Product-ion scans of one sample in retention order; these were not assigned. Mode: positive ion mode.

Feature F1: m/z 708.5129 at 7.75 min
{"masses": [439.206, 495.265, 551.329, 607.390, 663.450, 667.237, 708.508], "heights": [48, 200, 247, 326, 770, 241, 999]}

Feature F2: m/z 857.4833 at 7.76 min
{"masses": [184.072, 195.035, 799.664, 857.479], "heights": [134, 297, 999, 556]}

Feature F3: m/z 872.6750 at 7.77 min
{"masses": [184.073, 813.684, 814.608, 814.677], "heights": [204, 43, 142, 999]}

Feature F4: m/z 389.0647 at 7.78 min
{"masses": [116.968, 195.036, 371.054, 389.064], "heights": [254, 999, 205, 79]}

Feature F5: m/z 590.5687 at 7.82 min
{"masses": [89.062, 89.077, 133.087, 177.113, 195.122, 377.324, 391.342, 590.568], "heights": [22, 20, 56, 43, 260, 17, 29, 999]}

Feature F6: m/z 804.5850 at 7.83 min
{"masses": [184.073, 335.334, 385.272, 420.323, 621.462, 626.585, 663.523, 663.567, 736.552, 745.464, 746.563, 746.599, 746.641, 750.589, 762.571, 787.661, 787.686, 795.630, 799.674, 804.584], "heights": [151, 34, 335, 205, 14, 14, 14, 129, 15, 58, 15, 144, 20, 46, 46, 54, 29, 47, 32, 999]}

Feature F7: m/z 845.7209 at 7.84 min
{"masses": [184.073, 787.667, 845.719], "heights": [188, 999, 125]}

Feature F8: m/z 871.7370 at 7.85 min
{"masses": [184.073, 813.682, 871.734], "heights": [169, 999, 118]}

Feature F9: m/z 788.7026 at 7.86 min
{"masses": [184.073, 185.077, 770.663, 786.141], "heights": [999, 243, 75, 44]}

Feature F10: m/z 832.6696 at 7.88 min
{"masses": [184.073, 630.618, 774.633, 803.126, 832.662], "heights": [160, 41, 999, 47, 979]}

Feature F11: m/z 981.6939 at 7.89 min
{"masses": [184.073, 787.667, 981.694], "heights": [141, 999, 206]}

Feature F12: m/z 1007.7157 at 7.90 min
{"masses": [184.073, 813.684, 1007.710], "heights": [126, 999, 209]}

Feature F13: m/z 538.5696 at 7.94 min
{"masses": [59.063, 195.038, 281.052, 521.510, 538.568], "heights": [266, 17, 12, 103, 999]}

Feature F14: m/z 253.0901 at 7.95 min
{"masses": [59.063, 116.968, 134.978, 195.036, 253.089], "heights": [426, 648, 62, 999, 118]}

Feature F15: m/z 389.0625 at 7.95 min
{"masses": [116.968, 195.036, 371.053, 389.065], "heights": [291, 999, 206, 57]}

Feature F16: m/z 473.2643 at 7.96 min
{"masses": [59.063, 116.969, 162.940, 195.035, 237.094, 279.084, 279.094, 404.307, 412.973, 413.314, 413.816, 443.320, 473.265], "heights": [177, 46, 22, 217, 31, 40, 54, 163, 101, 461, 56, 47, 999]}

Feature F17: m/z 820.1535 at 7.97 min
{"masses": [184.074, 185.072, 264.266, 346.013, 504.849, 505.349, 586.589, 587.571, 604.612, 605.609, 612.602, 613.616, 630.624, 631.616, 636.618, 728.612, 760.572, 760.596, 760.628, 761.581, 761.617, 762.599, 762.631, 766.581, 767.540, 787.660, 788.683, 790.590, 790.623, 791.115, 804.571, 813.672, 820.150], "heights": [62, 7, 8, 6, 9, 9, 16, 5, 8, 18, 12, 8, 25, 15, 15, 13, 6, 7, 14, 47, 14, 98, 30, 6, 6, 16, 19, 12, 41, 6, 8, 13, 999]}

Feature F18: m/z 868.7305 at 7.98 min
{"masses": [184.072, 630.611, 792.667, 810.598, 868.728], "heights": [111, 73, 107, 999, 691]}

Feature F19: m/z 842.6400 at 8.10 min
{"masses": [184.073, 185.075, 783.569, 784.581, 835.665], "heights": [588, 46, 60, 999, 102]}

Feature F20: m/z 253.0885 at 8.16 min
{"masses": [59.063, 116.968, 134.978, 195.036, 253.089], "heights": [409, 645, 51, 999, 128]}

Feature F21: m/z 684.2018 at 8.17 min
{"masses": [207.035, 221.087, 267.000, 281.051, 295.103, 341.017, 355.071, 359.030, 400.985, 429.090, 684.201], "heights": [16, 40, 21, 43, 11, 195, 119, 17, 22, 269, 999]}

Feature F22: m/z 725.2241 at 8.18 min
{"masses": [59.063, 337.233, 426.328, 426.994, 427.020, 542.505, 621.020, 621.035, 621.050, 643.528, 667.217, 722.880, 725.223], "heights": [155, 32, 71, 53, 242, 80, 21, 64, 32, 87, 200, 46, 999]}

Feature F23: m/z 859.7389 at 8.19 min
{"masses": [184.073, 801.684, 859.729], "heights": [144, 999, 206]}

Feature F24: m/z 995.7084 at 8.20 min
{"masses": [184.073, 801.682, 995.716], "heights": [136, 999, 202]}

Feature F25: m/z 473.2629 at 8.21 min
{"masses": [59.063, 116.965, 116.977, 195.036, 237.083, 279.091, 412.835, 413.048, 413.308, 413.346, 422.329, 435.332, 473.266], "heights": [173, 16, 10, 188, 76, 77, 9, 10, 52, 13, 8, 11, 999]}

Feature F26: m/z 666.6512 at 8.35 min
{"masses": [59.063, 195.036, 236.239, 263.257, 264.264, 282.275, 300.284, 311.299, 318.293, 337.274, 369.341, 590.582, 621.315, 630.621, 631.569, 648.627, 649.319, 649.565, 664.534, 666.646], "heights": [75, 7, 9, 9, 9, 7, 14, 65, 12, 25, 48, 14, 10, 27, 150, 159, 16, 15, 12, 999]}

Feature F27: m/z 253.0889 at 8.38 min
{"masses": [59.063, 116.968, 134.978, 195.036, 253.091], "heights": [431, 690, 53, 999, 100]}

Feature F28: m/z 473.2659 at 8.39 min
{"masses": [59.063, 116.968, 195.035, 237.081, 279.090, 390.982, 413.310, 427.339, 456.283, 473.265], "heights": [218, 43, 163, 128, 96, 10, 11, 14, 11, 999]}

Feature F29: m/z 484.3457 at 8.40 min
{"masses": [101.060, 117.088, 159.099, 175.134, 195.049, 217.140, 271.285, 275.184, 284.181, 426.307, 467.272, 467.320, 467.354, 484.345], "heights": [179, 17, 40, 48, 22, 74, 52, 43, 18, 43, 45, 301, 151, 999]}

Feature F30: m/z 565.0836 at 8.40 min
{"masses": [195.036, 268.954, 310.998, 329.005, 371.054, 565.085], "heights": [217, 40, 49, 127, 999, 75]}

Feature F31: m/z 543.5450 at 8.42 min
{"masses": [59.062, 59.072, 101.060, 241.004, 507.345, 508.331, 526.362, 526.495, 543.538], "heights": [175, 22, 174, 90, 173, 303, 199, 353, 999]}

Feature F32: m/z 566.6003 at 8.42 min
{"masses": [59.063, 195.041, 196.042, 311.290, 372.063, 476.307, 531.523, 549.525, 566.598], "heights": [296, 63, 49, 40, 29, 44, 35, 94, 999]}

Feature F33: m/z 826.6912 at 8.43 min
{"masses": [184.074, 654.615, 778.609, 815.697, 816.698], "heights": [310, 101, 226, 999, 83]}

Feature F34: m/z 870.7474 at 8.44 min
{"masses": [59.062, 184.072, 264.266, 614.624, 632.635, 650.635, 650.676, 675.543, 676.534, 676.636, 794.683, 810.673, 811.564, 811.628, 812.610, 812.704, 816.706, 838.677, 852.745, 870.749], "heights": [17, 16, 16, 15, 59, 8, 7, 6, 6, 6, 135, 12, 17, 6, 113, 61, 6, 13, 11, 999]}

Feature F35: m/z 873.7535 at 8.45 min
{"masses": [184.074, 815.701, 873.752], "heights": [140, 999, 135]}

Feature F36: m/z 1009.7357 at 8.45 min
{"masses": [184.074, 815.701, 1009.730], "heights": [126, 999, 198]}

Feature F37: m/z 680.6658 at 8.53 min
{"masses": [59.063, 264.269, 439.204, 495.267, 551.327, 604.606, 607.390, 622.614, 662.642, 663.454, 678.493, 680.667], "heights": [150, 14, 6, 23, 25, 48, 34, 11, 9, 102, 10, 999]}

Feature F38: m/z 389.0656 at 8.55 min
{"masses": [116.968, 134.978, 195.036, 371.055, 389.066], "heights": [295, 42, 999, 193, 60]}

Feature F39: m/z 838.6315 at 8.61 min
{"masses": [184.076, 644.594, 654.612, 655.619, 778.610, 779.608], "heights": [45, 183, 76, 480, 116, 999]}

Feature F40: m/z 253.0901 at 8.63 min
{"masses": [59.063, 116.968, 134.978, 195.037, 253.092], "heights": [453, 665, 53, 999, 100]}

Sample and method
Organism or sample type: Homo sapiens
Treatment: aromatase inhibitor therapy
Material: serum
Clinical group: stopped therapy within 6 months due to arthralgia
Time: 3 months
Method: positive mode
Project: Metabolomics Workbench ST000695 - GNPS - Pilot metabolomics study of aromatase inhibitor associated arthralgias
